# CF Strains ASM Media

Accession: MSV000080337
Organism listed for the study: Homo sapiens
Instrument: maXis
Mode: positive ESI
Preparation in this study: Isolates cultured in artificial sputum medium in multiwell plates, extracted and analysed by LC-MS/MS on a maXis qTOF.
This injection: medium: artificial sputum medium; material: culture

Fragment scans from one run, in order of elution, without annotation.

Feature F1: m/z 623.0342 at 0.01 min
    99.9975 = 15
    105.9986 = 15
    246.9996 = 15
    248.9183 = 15
    274.9301 = 16
    331.9548 = 22
    351.9625 = 19
    353.9523 = 31
    387.8036 = 15
    393.9711 = 26
    414.9531 = 22
    415.9712 = 30
    455.9895 = 52
    475.9937 = 20
    476.9936 = 20
    477.9907 = 63
    496.0114 = 16
    540.0071 = 100
    541.0209 = 17
    550.4705 = 15
    558.0147 = 79
    623.0377 = 95

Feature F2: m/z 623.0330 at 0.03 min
    124.0018 = 13
    125.9908 = 13
    186.9643 = 13
    190.2362 = 13
    207.9698 = 14
    231.0425 = 13
    328.9748 = 14
    331.9577 = 26
    353.9559 = 13
    371.9677 = 21
    373.9672 = 17
    393.9725 = 16
    413.9683 = 17
    414.9559 = 14
    455.9889 = 24
    477.9000 = 13
    477.9948 = 50
    478.9850 = 25
    540.0054 = 91
    541.0070 = 25
    558.0197 = 42
    623.0324 = 100

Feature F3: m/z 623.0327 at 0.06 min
    80.9481 = 18
    204.9707 = 27
    269.9357 = 35
    270.9856 = 17
    290.9461 = 19
    331.9595 = 20
    336.9435 = 19
    351.9630 = 25
    369.9715 = 15
    373.9610 = 25
    393.9696 = 27
    413.9320 = 19
    413.9749 = 32
    415.9762 = 41
    455.9918 = 34
    475.9959 = 46
    477.9875 = 31
    540.0061 = 100
    540.0522 = 25
    541.0154 = 43
    558.0178 = 31
    623.0348 = 98

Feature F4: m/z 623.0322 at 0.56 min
    103.0155 = 13
    125.9909 = 23
    180.9083 = 15
    289.9468 = 22
    290.9297 = 11
    291.9402 = 18
    333.9458 = 11
    351.9617 = 11
    353.9550 = 18
    391.9876 = 15
    393.9718 = 34
    413.9735 = 18
    417.9132 = 15
    435.9812 = 11
    464.2841 = 15
    475.9875 = 19
    477.9900 = 58
    519.9951 = 13
    539.9299 = 14
    540.0076 = 95
    558.0130 = 11
    623.0344 = 100

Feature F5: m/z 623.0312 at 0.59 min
    103.0095 = 13
    103.9943 = 12
    125.9923 = 9
    168.9762 = 11
    265.9407 = 15
    289.9417 = 13
    352.0177 = 12
    393.9664 = 17
    413.9758 = 27
    415.9604 = 12
    455.9874 = 21
    477.9880 = 42
    478.9966 = 16
    479.9821 = 9
    495.9846 = 15
    540.0087 = 86
    541.0040 = 18
    558.0215 = 20
    602.0079 = 10
    618.0656 = 11
    620.5143 = 17
    623.0322 = 100

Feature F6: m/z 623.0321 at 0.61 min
    125.9953 = 13
    147.0094 = 14
    223.9787 = 12
    291.9420 = 14
    296.1791 = 13
    331.9542 = 12
    391.9794 = 11
    393.9743 = 14
    395.9587 = 12
    411.2632 = 14
    415.9673 = 22
    425.4359 = 12
    434.0151 = 12
    457.9901 = 29
    475.9918 = 19
    476.3629 = 15
    477.0056 = 11
    477.9904 = 35
    540.0060 = 100
    541.0089 = 24
    558.0193 = 37
    623.0306 = 73

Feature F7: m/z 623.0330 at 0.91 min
    112.0501 = 31
    171.0704 = 24
    248.9790 = 23
    289.9402 = 26
    331.9597 = 21
    339.1581 = 27
    341.1793 = 64
    357.1832 = 22
    393.9754 = 51
    395.9678 = 22
    396.1845 = 28
    453.2211 = 33
    454.2320 = 26
    470.2249 = 21
    475.9928 = 35
    477.9845 = 42
    511.2471 = 27
    512.2477 = 23
    540.0017 = 97
    541.0380 = 29
    558.0137 = 42
    623.0308 = 100

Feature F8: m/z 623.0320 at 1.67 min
    134.9930 = 14
    267.0018 = 16
    270.2140 = 15
    331.9561 = 42
    353.9582 = 19
    371.1037 = 15
    375.9521 = 14
    382.8401 = 14
    393.9737 = 17
    413.8795 = 16
    413.9825 = 18
    415.9761 = 20
    455.9909 = 43
    457.9887 = 29
    475.9843 = 32
    477.9927 = 32
    495.9934 = 14
    540.0063 = 100
    541.0011 = 14
    558.0114 = 43
    559.0167 = 16
    623.0305 = 86

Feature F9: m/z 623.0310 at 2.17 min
    204.9793 = 15
    281.9152 = 15
    289.9464 = 20
    331.9448 = 16
    349.9657 = 18
    350.9630 = 14
    373.9583 = 23
    397.1166 = 15
    413.9798 = 21
    429.4389 = 15
    434.9682 = 14
    455.9928 = 29
    457.8985 = 17
    475.9963 = 38
    477.9933 = 23
    478.9809 = 20
    490.8935 = 14
    495.9935 = 17
    540.0042 = 100
    541.0020 = 22
    558.0161 = 27
    623.0309 = 89

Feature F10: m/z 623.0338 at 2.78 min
    129.1025 = 19
    136.0647 = 19
    247.9724 = 19
    264.9404 = 16
    289.9531 = 16
    309.9621 = 17
    353.9575 = 20
    373.9681 = 17
    391.9708 = 21
    393.9686 = 46
    413.9797 = 17
    415.9788 = 32
    469.0383 = 19
    475.9928 = 27
    477.9899 = 63
    490.0929 = 17
    509.2786 = 17
    540.0049 = 82
    540.9935 = 21
    558.0324 = 22
    568.3051 = 18
    623.0354 = 100

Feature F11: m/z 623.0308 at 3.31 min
    84.0481 = 20
    111.0741 = 21
    125.9887 = 19
    145.0949 = 16
    166.0126 = 19
    287.9463 = 17
    311.9492 = 31
    331.9598 = 20
    393.9669 = 36
    415.9731 = 32
    431.1213 = 17
    433.9864 = 17
    454.1758 = 16
    475.9962 = 17
    500.2794 = 17
    520.1696 = 16
    540.0062 = 100
    540.9981 = 26
    548.2203 = 17
    558.0092 = 37
    572.1664 = 17
    623.0298 = 91

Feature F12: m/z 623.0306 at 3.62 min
    87.8852 = 14
    103.0096 = 17
    157.0125 = 15
    197.1245 = 17
    229.9563 = 16
    246.9248 = 15
    256.8462 = 14
    331.9550 = 22
    361.0712 = 15
    372.9561 = 15
    373.9817 = 17
    390.9889 = 18
    393.9662 = 26
    415.9755 = 38
    440.1996 = 15
    455.9862 = 22
    457.9884 = 23
    475.9953 = 16
    540.0055 = 81
    541.0015 = 18
    558.0162 = 46
    623.0374 = 100

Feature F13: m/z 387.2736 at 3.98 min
    97.0557 = 11
    103.9802 = 12
    103.9965 = 8
    110.0708 = 8
    140.0679 = 11
    147.0819 = 10
    165.1635 = 13
    178.1215 = 25
    181.0663 = 12
    191.0186 = 9
    205.0678 = 9
    205.1326 = 100
    206.1325 = 14
    208.0733 = 9
    208.8999 = 10
    216.1209 = 9
    245.9854 = 8
    251.0935 = 11
    258.1061 = 9
    272.1565 = 14
    341.1972 = 13
    373.1941 = 14

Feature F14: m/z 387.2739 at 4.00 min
    109.0970 = 6
    112.9888 = 6
    119.0606 = 6
    124.0440 = 6
    140.9893 = 6
    149.0241 = 5
    157.1695 = 6
    158.1454 = 5
    163.1235 = 6
    177.1160 = 6
    178.1205 = 35
    178.1492 = 5
    179.1225 = 10
    184.9872 = 6
    192.1550 = 5
    204.1153 = 6
    205.1319 = 100
    206.1336 = 22
    212.1591 = 5
    223.1408 = 6
    262.0910 = 6
    263.8704 = 5

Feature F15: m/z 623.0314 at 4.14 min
    125.9866 = 16
    173.1308 = 18
    191.9567 = 16
    243.9229 = 17
    255.1194 = 22
    325.1898 = 16
    351.9535 = 17
    353.9695 = 35
    393.9718 = 25
    413.9206 = 18
    413.9837 = 20
    415.9730 = 20
    416.0263 = 16
    434.0490 = 18
    455.9902 = 39
    476.0016 = 22
    477.9879 = 52
    540.0078 = 100
    541.0191 = 34
    558.0209 = 43
    593.0230 = 17
    623.0371 = 70

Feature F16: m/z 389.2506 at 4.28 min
    45.9159 = 16
    84.0846 = 13
    102.0875 = 12
    112.0230 = 12
    113.0605 = 12
    114.0370 = 12
    124.9377 = 12
    140.0725 = 12
    149.0232 = 26
    167.0232 = 16
    208.0359 = 12
    216.1324 = 14
    232.1649 = 15
    233.1716 = 12
    264.8786 = 13
    269.1173 = 15
    271.2051 = 12
    277.0634 = 12
    290.1347 = 16
    311.1843 = 13
    333.0979 = 11
    389.2532 = 100

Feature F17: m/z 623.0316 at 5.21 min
    123.0807 = 21
    125.9977 = 23
    140.0727 = 29
    203.0773 = 23
    206.9709 = 28
    248.9814 = 23
    265.9506 = 22
    270.9856 = 25
    311.9496 = 22
    331.9468 = 30
    395.9787 = 21
    455.9955 = 44
    477.0234 = 24
    477.9861 = 34
    493.9952 = 23
    515.8676 = 23
    540.0097 = 100
    541.0099 = 23
    577.3568 = 22
    592.4471 = 23
    621.2928 = 26
    623.0327 = 90

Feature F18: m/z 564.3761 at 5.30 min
    190.8126 = 61
    193.0847 = 50
    198.8615 = 46
    236.9018 = 48
    239.0145 = 50
    269.9431 = 75
    272.7723 = 45
    282.0388 = 48
    289.9012 = 66
    293.1391 = 48
    306.9664 = 55
    308.0505 = 49
    350.8851 = 60
    378.8603 = 59
    398.8498 = 60
    404.0514 = 46
    405.0909 = 48
    441.0507 = 50
    451.1774 = 45
    452.1847 = 54
    558.5640 = 48
    564.3809 = 100

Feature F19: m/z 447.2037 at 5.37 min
    79.8788 = 8
    80.9501 = 8
    103.0540 = 8
    105.0691 = 17
    106.0745 = 8
    133.0646 = 100
    134.0691 = 11
    135.0812 = 7
    145.0466 = 9
    164.9363 = 7
    179.1404 = 7
    201.0908 = 7
    228.1334 = 7
    242.0205 = 6
    255.0687 = 8
    289.1507 = 9
    297.1246 = 7
    298.9468 = 7
    315.0645 = 6
    318.1595 = 8
    329.6645 = 8
    405.2114 = 8

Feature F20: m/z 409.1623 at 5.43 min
    106.0724 = 7
    119.0801 = 9
    123.0233 = 10
    131.0066 = 6
    147.0457 = 10
    147.1132 = 9
    162.1323 = 8
    164.9285 = 7
    167.0285 = 7
    178.0934 = 8
    184.0798 = 6
    194.8398 = 10
    203.1031 = 5
    207.1510 = 10
    218.8766 = 9
    235.1275 = 6
    239.1528 = 8
    267.0410 = 5
    267.9774 = 6
    313.9326 = 6
    343.1460 = 6
    409.1642 = 100

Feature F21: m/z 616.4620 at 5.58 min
    98.9172 = 53
    99.0774 = 52
    115.0732 = 100
    117.0915 = 90
    131.0080 = 50
    132.0850 = 55
    175.1339 = 53
    176.1411 = 61
    185.0115 = 50
    233.1808 = 90
    240.9052 = 63
    244.0407 = 50
    248.8119 = 48
    331.6775 = 57
    349.2709 = 57
    368.9972 = 52
    398.7427 = 55
    406.8893 = 58
    407.2904 = 51
    467.1628 = 48
    483.0944 = 49
    526.4952 = 50

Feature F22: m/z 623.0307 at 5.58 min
    270.0329 = 14
    289.9419 = 25
    292.9247 = 20
    307.1511 = 14
    393.9728 = 15
    413.9740 = 19
    415.9755 = 21
    436.9774 = 18
    455.9816 = 27
    475.9945 = 36
    477.9899 = 37
    478.9919 = 14
    495.1399 = 13
    527.9741 = 14
    540.0025 = 64
    541.0003 = 20
    553.4785 = 16
    558.0134 = 30
    618.0316 = 14
    621.3519 = 13
    621.4211 = 100
    623.0344 = 44

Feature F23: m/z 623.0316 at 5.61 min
    131.0022 = 12
    176.8754 = 11
    185.0576 = 11
    308.1764 = 11
    329.9532 = 21
    331.9520 = 18
    350.0778 = 13
    393.9665 = 20
    409.1629 = 15
    411.1913 = 11
    413.9861 = 11
    415.9778 = 11
    416.9737 = 20
    455.9933 = 16
    457.9756 = 18
    477.9870 = 27
    540.0043 = 26
    557.0340 = 12
    558.0123 = 18
    611.0346 = 12
    621.4184 = 100
    623.0306 = 66

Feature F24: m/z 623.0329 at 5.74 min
    115.0755 = 30
    148.1084 = 25
    192.9247 = 26
    331.9585 = 38
    351.8320 = 25
    393.9731 = 27
    394.9812 = 26
    395.9682 = 30
    408.9172 = 25
    409.1608 = 32
    410.1669 = 35
    414.0099 = 30
    415.9751 = 40
    456.0016 = 32
    468.2425 = 37
    475.9965 = 35
    477.9873 = 25
    539.9309 = 26
    540.0075 = 69
    558.0186 = 45
    619.3871 = 25
    623.0375 = 100

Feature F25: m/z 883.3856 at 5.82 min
    166.9850 = 7
    247.0562 = 9
    275.9400 = 9
    284.8369 = 7
    297.1322 = 10
    309.1229 = 7
    322.8927 = 8
    361.2793 = 7
    393.2448 = 7
    429.3655 = 10
    432.2164 = 8
    451.2370 = 7
    453.1881 = 100
    454.1959 = 12
    479.3187 = 9
    514.7081 = 7
    547.0442 = 8
    663.0367 = 8
    692.0886 = 7
    694.1139 = 7
    723.0831 = 7
    794.7957 = 10

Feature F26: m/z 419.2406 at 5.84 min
    52.0081 = 7
    84.0519 = 13
    85.0132 = 8
    101.0600 = 15
    123.0785 = 12
    123.1138 = 10
    131.0068 = 11
    133.0694 = 11
    145.0520 = 11
    147.0531 = 9
    148.0262 = 9
    149.0218 = 15
    157.0575 = 9
    181.1333 = 8
    191.1892 = 9
    196.1296 = 8
    203.0490 = 10
    206.1140 = 11
    228.1515 = 10
    279.0892 = 10
    383.3155 = 12
    419.2414 = 100

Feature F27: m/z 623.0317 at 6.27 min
    99.9957 = 25
    125.9900 = 21
    132.9937 = 19
    209.9443 = 20
    243.9447 = 21
    254.7989 = 21
    331.9522 = 30
    393.9699 = 30
    395.9720 = 25
    413.9721 = 20
    455.9853 = 36
    457.9857 = 31
    475.9984 = 39
    477.9935 = 68
    478.9793 = 27
    493.1390 = 20
    496.0077 = 22
    540.0066 = 100
    558.0109 = 38
    558.1279 = 21
    617.4196 = 21
    623.0309 = 96

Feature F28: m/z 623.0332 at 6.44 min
    164.9250 = 17
    186.9743 = 19
    229.9353 = 25
    269.9367 = 28
    289.9386 = 20
    308.9409 = 17
    314.9515 = 20
    334.7911 = 28
    393.9765 = 20
    394.9927 = 21
    399.1994 = 19
    411.9816 = 17
    431.3818 = 19
    432.9769 = 20
    436.0099 = 17
    477.9837 = 18
    478.9920 = 19
    483.4398 = 18
    540.0067 = 88
    558.0215 = 34
    619.4113 = 24
    623.0384 = 100

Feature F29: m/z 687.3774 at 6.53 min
    84.0810 = 9
    145.0399 = 10
    179.1801 = 8
    241.1830 = 6
    285.1924 = 8
    317.1423 = 15
    335.1572 = 25
    336.1536 = 6
    339.1478 = 7
    353.1553 = 14
    353.1924 = 9
    353.2200 = 7
    354.1654 = 12
    408.2439 = 7
    409.1890 = 100
    410.1913 = 30
    410.3047 = 8
    411.2003 = 8
    484.2311 = 7
    501.0403 = 6
    595.3272 = 8
    651.2905 = 9

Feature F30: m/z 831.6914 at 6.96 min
    86.0980 = 11
    117.0886 = 7
    167.0440 = 10
    175.1270 = 8
    184.0746 = 100
    185.0821 = 12
    239.1315 = 8
    256.9643 = 10
    283.0247 = 9
    353.2949 = 10
    399.0328 = 8
    414.1391 = 7
    478.3181 = 7
    490.1458 = 7
    505.3525 = 8
    512.3070 = 10
    559.4293 = 8
    659.5911 = 7
    667.4406 = 7
    689.6363 = 8
    755.6248 = 8
    829.7084 = 7

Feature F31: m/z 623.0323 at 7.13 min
    120.9967 = 16
    125.9938 = 17
    246.9218 = 16
    261.8241 = 15
    264.2711 = 16
    269.1764 = 18
    331.9674 = 15
    333.9431 = 19
    341.3008 = 39
    347.3013 = 15
    355.8214 = 16
    411.9868 = 18
    413.9719 = 19
    415.9679 = 20
    455.9805 = 21
    475.9924 = 41
    477.9959 = 33
    540.0059 = 100
    557.3765 = 16
    558.0226 = 22
    558.9169 = 16
    623.0310 = 48

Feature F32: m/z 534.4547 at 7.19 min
    54.9546 = 19
    79.0514 = 13
    106.0746 = 18
    113.1496 = 16
    135.0280 = 12
    140.0328 = 12
    157.0352 = 19
    208.0937 = 17
    229.1225 = 14
    242.2826 = 100
    243.2893 = 18
    258.9184 = 15
    261.0691 = 16
    263.1190 = 16
    264.2742 = 12
    293.1791 = 18
    310.3125 = 13
    357.2519 = 12
    360.1243 = 18
    403.2574 = 15
    422.7926 = 12
    474.2816 = 17

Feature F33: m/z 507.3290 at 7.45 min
    105.0716 = 19
    123.1159 = 9
    133.0830 = 8
    136.0530 = 7
    142.0463 = 11
    196.1740 = 7
    199.0662 = 8
    199.1447 = 8
    249.1067 = 8
    259.1131 = 10
    267.1418 = 10
    275.1973 = 8
    317.0539 = 10
    324.3192 = 8
    329.3936 = 7
    335.1475 = 9
    340.8522 = 8
    357.2738 = 7
    379.2590 = 7
    421.2181 = 8
    429.3239 = 8
    507.3303 = 100

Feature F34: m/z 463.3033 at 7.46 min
    107.0882 = 15
    111.0825 = 13
    111.1203 = 14
    112.0526 = 16
    121.0973 = 15
    125.0445 = 10
    168.0706 = 12
    171.0602 = 19
    179.0950 = 13
    203.1282 = 21
    215.0760 = 10
    263.1282 = 16
    264.2742 = 11
    279.3115 = 11
    287.1630 = 14
    299.0635 = 11
    327.0276 = 13
    337.1637 = 12
    346.8900 = 16
    425.1782 = 14
    445.2899 = 11
    463.3096 = 100

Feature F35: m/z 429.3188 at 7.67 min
    86.0943 = 6
    99.0458 = 10
    105.0696 = 7
    121.1039 = 11
    123.1160 = 7
    134.0157 = 5
    137.0612 = 5
    153.0255 = 5
    168.0758 = 8
    174.0239 = 8
    184.0745 = 6
    223.2063 = 9
    309.2759 = 8
    310.2666 = 6
    315.1915 = 6
    327.0996 = 5
    347.1976 = 9
    354.3119 = 8
    410.3130 = 5
    427.1933 = 6
    427.3083 = 5
    429.3188 = 100

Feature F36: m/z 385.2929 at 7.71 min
    79.0565 = 9
    97.0675 = 11
    109.0886 = 11
    110.0687 = 11
    130.9998 = 10
    132.0439 = 8
    137.0681 = 9
    145.0494 = 7
    149.0993 = 5
    164.9336 = 11
    192.8996 = 9
    192.9548 = 8
    246.0290 = 9
    249.1600 = 5
    271.2772 = 7
    322.2140 = 12
    324.3203 = 17
    325.3186 = 7
    326.3268 = 7
    382.4204 = 8
    385.2904 = 100

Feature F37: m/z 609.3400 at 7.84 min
    109.0659 = 6
    140.0797 = 9
    155.0171 = 5
    157.0176 = 6
    184.0754 = 18
    205.8087 = 5
    237.1193 = 5
    262.9318 = 5
    290.2265 = 6
    317.1957 = 6
    337.2362 = 5
    340.3205 = 6
    362.7883 = 5
    383.2065 = 5
    393.2447 = 5
    409.2347 = 5
    467.3746 = 20
    469.3828 = 5
    491.2907 = 7
    571.9009 = 6
    599.7465 = 6
    609.3391 = 100

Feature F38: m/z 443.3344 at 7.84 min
    96.0889 = 11
    110.1064 = 7
    162.0717 = 8
    176.0911 = 9
    181.1235 = 11
    189.0376 = 7
    215.0004 = 9
    216.1298 = 7
    226.1441 = 8
    227.1437 = 8
    246.2881 = 8
    251.1976 = 9
    283.2663 = 15
    284.2654 = 8
    298.1808 = 7
    337.2033 = 7
    341.3279 = 14
    342.3167 = 8
    361.3510 = 8
    381.2439 = 8
    399.2294 = 7
    443.3343 = 100

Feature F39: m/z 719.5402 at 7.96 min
    95.0885 = 16
    139.0723 = 15
    146.0208 = 14
    167.0723 = 14
    184.0754 = 82
    185.0745 = 14
    239.2330 = 23
    245.2224 = 12
    249.1853 = 11
    254.8275 = 12
    263.2445 = 11
    321.2837 = 12
    420.2701 = 12
    575.5059 = 41
    576.5069 = 23
    577.5172 = 100
    578.5244 = 30
    579.5369 = 12
    583.3572 = 13
    605.5424 = 18
    663.4513 = 14
    675.6053 = 13

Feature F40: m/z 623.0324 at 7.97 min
    168.0037 = 33
    184.0800 = 30
    185.9429 = 28
    226.9140 = 29
    256.0760 = 29
    257.2225 = 32
    260.1510 = 28
    264.2693 = 41
    282.2796 = 37
    283.2857 = 28
    346.2131 = 30
    370.9500 = 31
    415.9687 = 30
    434.9689 = 32
    439.4037 = 29
    455.9895 = 29
    457.9856 = 30
    477.9882 = 100
    540.0029 = 86
    541.0129 = 38
    558.0195 = 60
    621.4344 = 34

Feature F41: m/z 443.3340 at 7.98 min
    97.1007 = 7
    121.1041 = 7
    133.0624 = 9
    134.0894 = 7
    136.1203 = 9
    145.0089 = 10
    164.0083 = 10
    166.0717 = 9
    166.1537 = 7
    225.0812 = 7
    227.1467 = 7
    235.1674 = 7
    251.1629 = 7
    255.0877 = 7
    262.1330 = 8
    274.2749 = 7
    283.2575 = 7
    284.2601 = 7
    296.3267 = 9
    324.3233 = 7
    441.3684 = 7
    443.3342 = 100

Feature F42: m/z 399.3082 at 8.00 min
    88.0791 = 19
    104.1100 = 15
    110.0959 = 9
    122.0705 = 13
    167.0697 = 13
    184.0712 = 12
    210.0421 = 9
    217.1040 = 15
    217.1479 = 12
    264.2839 = 10
    271.1956 = 11
    274.0148 = 12
    285.1165 = 11
    291.1110 = 10
    304.2214 = 9
    311.2934 = 14
    319.6644 = 9
    333.2362 = 12
    347.3346 = 15
    356.2114 = 11
    397.2201 = 10
    399.3088 = 100

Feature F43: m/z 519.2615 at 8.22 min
    105.0350 = 13
    140.1409 = 11
    175.1191 = 12
    184.9954 = 11
    202.1153 = 13
    217.1392 = 12
    229.1463 = 12
    251.0470 = 20
    272.1032 = 11
    307.1081 = 10
    308.1089 = 13
    349.3009 = 12
    363.1654 = 11
    364.1737 = 14
    388.2583 = 11
    413.2577 = 10
    418.9588 = 11
    477.2449 = 11
    509.1041 = 13
    516.3580 = 11
    517.2049 = 11
    519.2614 = 100

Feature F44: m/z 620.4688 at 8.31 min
    203.0916 = 57
    208.9662 = 70
    257.2110 = 50
    264.2670 = 100
    266.2688 = 57
    266.9277 = 56
    271.2231 = 55
    272.2345 = 51
    283.2791 = 59
    286.3218 = 57
    289.9412 = 49
    345.1046 = 50
    353.2614 = 53
    378.3387 = 60
    395.9814 = 55
    407.2187 = 49
    426.2409 = 52
    433.9706 = 85
    495.0786 = 49
    520.0088 = 49
    540.0078 = 67
    558.0297 = 62

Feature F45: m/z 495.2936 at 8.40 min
    87.0431 = 55
    137.0635 = 41
    164.0719 = 44
    167.0696 = 47
    185.0805 = 54
    186.0810 = 99
    189.0922 = 49
    192.0200 = 41
    264.1288 = 43
    307.1082 = 85
    334.2638 = 48
    364.1827 = 49
    381.1428 = 53
    391.3664 = 42
    419.2379 = 41
    420.2412 = 41
    437.2851 = 52
    439.2034 = 54
    440.2414 = 48
    441.2179 = 72
    479.2313 = 46
    495.2914 = 100

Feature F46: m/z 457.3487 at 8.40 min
    118.9544 = 8
    130.0619 = 12
    144.0791 = 7
    151.0084 = 7
    168.0809 = 6
    170.1126 = 7
    177.0895 = 6
    191.1824 = 9
    199.1812 = 8
    234.1259 = 5
    261.1361 = 9
    269.2969 = 6
    273.1862 = 8
    286.1331 = 7
    339.1588 = 6
    340.3130 = 8
    367.1400 = 10
    378.3080 = 5
    379.3210 = 6
    382.3506 = 8
    385.3377 = 9
    457.3481 = 100

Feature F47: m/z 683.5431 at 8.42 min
    166.1256 = 6
    186.0785 = 7
    223.1084 = 5
    231.2274 = 6
    248.0915 = 6
    249.1352 = 5
    257.0983 = 5
    277.8321 = 8
    292.9217 = 5
    313.2783 = 5
    327.3094 = 5
    353.2682 = 100
    354.2661 = 22
    355.2739 = 6
    355.2793 = 8
    362.3002 = 5
    381.1664 = 6
    495.2668 = 8
    505.2142 = 5
    548.4772 = 6
    570.3857 = 5
    663.4501 = 5

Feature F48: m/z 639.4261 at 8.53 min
    104.1060 = 14
    110.1054 = 15
    117.0585 = 12
    133.0854 = 22
    159.0893 = 12
    161.0964 = 13
    163.1135 = 11
    201.1697 = 13
    219.1732 = 100
    220.1807 = 17
    236.0980 = 11
    264.2620 = 32
    270.3125 = 12
    357.1613 = 11
    409.2708 = 13
    454.2526 = 11
    495.4120 = 11
    527.2930 = 18
    542.2657 = 13
    579.0011 = 11
    584.3760 = 13
    639.4210 = 48

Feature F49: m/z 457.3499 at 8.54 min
    128.9671 = 4
    144.0768 = 6
    162.1324 = 7
    171.0135 = 6
    179.0366 = 8
    183.0996 = 7
    215.9662 = 8
    219.1209 = 3
    221.1057 = 5
    235.1704 = 7
    244.9858 = 7
    277.2237 = 8
    286.0560 = 8
    311.2654 = 5
    311.2969 = 8
    341.1718 = 6
    371.2767 = 5
    383.3504 = 5
    431.2085 = 6
    455.4608 = 4
    457.3502 = 100

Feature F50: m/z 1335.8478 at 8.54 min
    204.0870 = 3
    367.1516 = 2
    371.2384 = 3
    487.4386 = 3
    521.4359 = 4
    577.5049 = 3
    606.8162 = 3
    649.6837 = 3
    674.4772 = 2
    677.4924 = 4
    677.5624 = 3
    678.3920 = 3
    679.2217 = 3
    679.4189 = 100
    679.5875 = 3
    680.4217 = 51
    681.4230 = 10
    682.4283 = 4
    725.5536 = 3
    725.5823 = 3
    737.3820 = 3
    840.5079 = 4

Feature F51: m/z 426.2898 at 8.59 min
    100.0751 = 45
    109.1059 = 68
    111.0658 = 44
    119.0606 = 39
    136.9913 = 40
    149.1260 = 49
    153.0549 = 34
    153.0770 = 36
    155.1103 = 46
    178.0934 = 47
    179.0730 = 73
    187.0856 = 40
    199.1755 = 42
    237.2017 = 49
    324.3334 = 37
    326.3203 = 35
    327.3057 = 54
    327.9772 = 38
    335.0455 = 38
    365.1392 = 48
    381.3173 = 36
    426.2885 = 100

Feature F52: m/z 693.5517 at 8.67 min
    97.0988 = 20
    120.0778 = 18
    135.1802 = 16
    184.0733 = 37
    185.0709 = 14
    195.1229 = 14
    197.0910 = 18
    240.2484 = 14
    286.1532 = 16
    326.2693 = 15
    340.3148 = 15
    341.3210 = 19
    525.1732 = 22
    534.5211 = 41
    535.5264 = 15
    549.4870 = 17
    550.5292 = 22
    552.5351 = 100
    553.5323 = 68
    581.2418 = 47
    647.2634 = 15
    690.4570 = 18

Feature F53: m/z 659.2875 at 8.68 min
    141.1309 = 14
    190.1679 = 16
    242.8498 = 13
    264.2774 = 12
    296.1110 = 13
    315.0361 = 12
    335.2231 = 18
    345.1596 = 12
    347.2382 = 12
    415.1706 = 16
    439.2116 = 13
    463.2742 = 14
    471.2434 = 13
    495.3258 = 18
    505.3076 = 14
    522.5165 = 14
    551.3154 = 13
    621.2430 = 12
    632.6458 = 12
    632.7708 = 14
    639.2929 = 16
    659.2852 = 100

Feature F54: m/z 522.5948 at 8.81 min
    85.1012 = 19
    109.1028 = 15
    110.9716 = 12
    123.1182 = 16
    132.1034 = 13
    166.0999 = 11
    193.0820 = 12
    210.1142 = 12
    211.0604 = 15
    211.0993 = 19
    267.2914 = 15
    272.2081 = 11
    274.2585 = 11
    297.2033 = 14
    323.1784 = 14
    371.3188 = 11
    425.4531 = 12
    431.0145 = 12
    445.4831 = 11
    519.5284 = 14
    520.1883 = 11
    522.5963 = 100

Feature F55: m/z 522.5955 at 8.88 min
    136.0669 = 11
    165.1251 = 12
    166.9899 = 15
    177.0947 = 12
    187.0775 = 12
    191.1120 = 10
    192.1467 = 12
    194.0803 = 10
    207.0280 = 10
    237.2997 = 11
    242.1749 = 12
    243.0263 = 12
    247.2434 = 11
    252.1655 = 14
    264.1244 = 12
    352.2268 = 12
    410.2402 = 13
    461.2970 = 10
    463.2954 = 12
    485.2846 = 11
    520.3162 = 10
    522.5988 = 100

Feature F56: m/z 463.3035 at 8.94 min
    107.0429 = 7
    127.1135 = 9
    159.1293 = 7
    195.1379 = 8
    196.1461 = 7
    197.0743 = 6
    218.1126 = 7
    221.0393 = 6
    228.1422 = 8
    239.0471 = 7
    265.2606 = 8
    287.2774 = 7
    292.3058 = 8
    333.1579 = 11
    351.1768 = 16
    352.1801 = 14
    361.2713 = 8
    381.1892 = 8
    387.2637 = 7
    407.3585 = 8
    419.2352 = 8
    463.3022 = 100

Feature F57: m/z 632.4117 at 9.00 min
    79.0564 = 16
    133.0874 = 14
    160.0432 = 16
    161.0961 = 16
    195.0700 = 15
    205.0837 = 25
    229.0887 = 14
    240.2297 = 15
    251.0898 = 50
    269.1027 = 57
    289.1365 = 14
    292.0847 = 17
    308.1514 = 23
    359.2147 = 18
    460.2712 = 35
    463.2291 = 45
    464.2206 = 15
    572.3927 = 29
    573.4103 = 21
    575.3594 = 32
    630.3986 = 38
    632.4158 = 100

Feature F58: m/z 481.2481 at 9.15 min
    167.7950 = 12
    202.1067 = 8
    224.0653 = 9
    236.2537 = 7
    253.1198 = 11
    275.0826 = 9
    282.0423 = 8
    291.1091 = 7
    293.1766 = 7
    299.2010 = 9
    299.8822 = 11
    302.2206 = 9
    309.1226 = 6
    341.3112 = 8
    350.1967 = 6
    405.2213 = 10
    422.2608 = 8
    426.1925 = 12
    464.5244 = 7
    466.3985 = 8
    466.4887 = 7
    481.2466 = 100

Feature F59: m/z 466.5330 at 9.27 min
    85.1104 = 7
    121.0623 = 8
    135.0371 = 8
    151.0793 = 8
    157.1197 = 7
    179.0689 = 7
    180.0725 = 8
    181.1252 = 8
    184.0732 = 9
    184.0934 = 6
    197.0943 = 8
    201.0372 = 8
    207.0567 = 7
    220.0635 = 7
    226.1650 = 7
    232.1288 = 9
    242.2864 = 11
    266.7586 = 7
    322.3138 = 8
    403.7320 = 8
    431.3488 = 7
    466.5356 = 100

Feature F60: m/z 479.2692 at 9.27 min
    99.0497 = 13
    123.1137 = 14
    128.0701 = 15
    129.0912 = 18
    131.0841 = 13
    163.0119 = 11
    184.8845 = 11
    195.1508 = 15
    223.1587 = 14
    240.2671 = 14
    252.1499 = 15
    254.2533 = 12
    269.1535 = 13
    282.1259 = 16
    297.1005 = 11
    307.3115 = 14
    312.1392 = 11
    385.2325 = 11
    399.3028 = 11
    419.3435 = 13
    466.3343 = 16
    479.2677 = 100

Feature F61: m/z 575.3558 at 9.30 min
    123.0852 = 13
    147.0821 = 13
    184.0747 = 22
    205.0853 = 19
    223.0926 = 18
    233.0776 = 16
    237.2235 = 12
    251.0900 = 31
    252.0955 = 26
    269.1076 = 15
    299.3045 = 15
    321.0205 = 12
    351.1029 = 21
    381.3062 = 14
    403.2116 = 25
    411.3836 = 13
    462.2772 = 16
    463.2331 = 48
    464.2311 = 24
    549.3389 = 15
    573.4298 = 44
    575.3569 = 100

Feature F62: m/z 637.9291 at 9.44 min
    79.0937 = 18
    87.0444 = 48
    117.0908 = 20
    188.9228 = 17
    200.1212 = 34
    203.1290 = 45
    216.1736 = 18
    251.0891 = 28
    261.1702 = 28
    264.2675 = 22
    270.8749 = 17
    282.2995 = 18
    307.0781 = 19
    319.2073 = 32
    322.1357 = 17
    325.1626 = 47
    575.3516 = 21
    593.3860 = 23
    619.3767 = 18
    634.5972 = 23
    635.3797 = 100
    636.3781 = 92

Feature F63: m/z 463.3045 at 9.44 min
    111.1203 = 13
    127.0374 = 16
    151.0768 = 13
    165.0511 = 16
    176.0673 = 14
    187.0585 = 16
    188.1067 = 16
    195.1342 = 17
    225.0722 = 14
    242.2895 = 11
    258.0040 = 11
    261.0430 = 14
    315.1491 = 11
    335.2859 = 12
    338.2224 = 16
    351.1666 = 13
    352.1735 = 19
    353.1839 = 15
    446.3225 = 11
    460.3311 = 11
    461.3723 = 10
    463.2985 = 100
